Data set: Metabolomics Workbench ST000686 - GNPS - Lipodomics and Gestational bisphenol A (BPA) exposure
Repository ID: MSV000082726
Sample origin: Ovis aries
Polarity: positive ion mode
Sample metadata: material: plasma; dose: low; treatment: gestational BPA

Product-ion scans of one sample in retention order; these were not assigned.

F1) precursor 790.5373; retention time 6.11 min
146.9797 <0.007>
184.0723 <0.097>
185.0764 <0.007>
369.3530 <0.024>
404.3876 <0.009>
585.4891 <0.013>
607.4688 <0.120>
649.5245 <0.019>
731.4639 <0.135>
752.5710 <0.008>
779.5513 <0.006>
782.5657 <0.008>
782.5884 <0.014>
790.5392 <1.000>

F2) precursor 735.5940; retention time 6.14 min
184.0728 <0.029>
385.2736 <0.009>
386.2769 <0.014>
522.5220 <0.018>
528.5156 <0.015>
546.5261 <0.017>
552.5337 <0.100>
676.5256 <0.195>
706.0209 <0.008>
735.5988 <1.000>

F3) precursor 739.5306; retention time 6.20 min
556.5083 <0.604>
680.5021 <1.000>

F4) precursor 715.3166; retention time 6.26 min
184.0734 <1.000>
185.0798 <0.200>
656.4852 <0.090>

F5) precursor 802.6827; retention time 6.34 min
86.0973 <0.090>
184.0729 <0.261>
198.0882 <0.035>
219.1734 <0.034>
478.3324 <0.025>
526.3339 <0.025>
579.5398 <0.043>
619.4696 <0.044>
674.4291 <0.030>
731.6056 <0.063>
743.4592 <0.025>
772.5627 <0.027>
784.5858 <0.034>
802.6832 <1.000>

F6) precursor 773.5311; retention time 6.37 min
184.0719 <0.060>
185.0765 <0.019>
186.0784 <0.012>
195.0021 <0.123>
198.0873 <0.040>
199.0909 <0.006>
253.2521 <0.006>
503.2733 <0.008>
579.5362 <0.118>
601.5167 <0.029>
758.5731 <0.014>
764.5768 <0.011>
771.0743 <0.009>
773.5334 <1.000>

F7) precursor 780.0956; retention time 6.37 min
146.9811 <0.124>
184.0729 <0.154>
575.5055 <0.197>
597.4874 <0.792>
721.4807 <1.000>

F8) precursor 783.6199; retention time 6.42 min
124.9995 <0.046>
184.0730 <1.000>
185.0758 <0.312>
781.0519 <0.066>

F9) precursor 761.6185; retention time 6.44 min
184.0730 <1.000>
185.0760 <0.447>
186.0773 <0.329>
187.0803 <0.046>
759.1313 <0.042>

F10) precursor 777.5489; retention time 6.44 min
184.0727 <0.051>
185.0759 <0.012>
478.3308 <0.119>
479.3339 <0.014>
502.3306 <0.147>
503.3322 <0.020>
575.5065 <0.051>
637.4240 <0.014>
649.4250 <0.051>
649.9266 <0.021>
664.2707 <0.021>
718.4915 <0.013>
737.4438 <0.023>
777.5480 <1.000>

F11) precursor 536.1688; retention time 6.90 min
147.0645 <0.107>
149.0435 <0.050>
221.0842 <0.070>
281.0511 <0.889>
299.0624 <0.184>
326.9670 <0.158>
341.0190 <0.143>
415.0364 <0.234>
503.1082 <0.350>
519.1389 <0.293>
536.1658 <1.000>

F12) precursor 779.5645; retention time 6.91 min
184.0721 <0.061>
185.0758 <0.014>
478.3275 <0.070>
479.3320 <0.015>
504.3434 <0.104>
505.3482 <0.018>
577.5158 <0.043>
596.5391 <0.016>
638.4338 <0.011>
651.4382 <0.034>
651.9435 <0.013>
666.2836 <0.016>
720.5139 <0.045>
779.5641 <1.000>
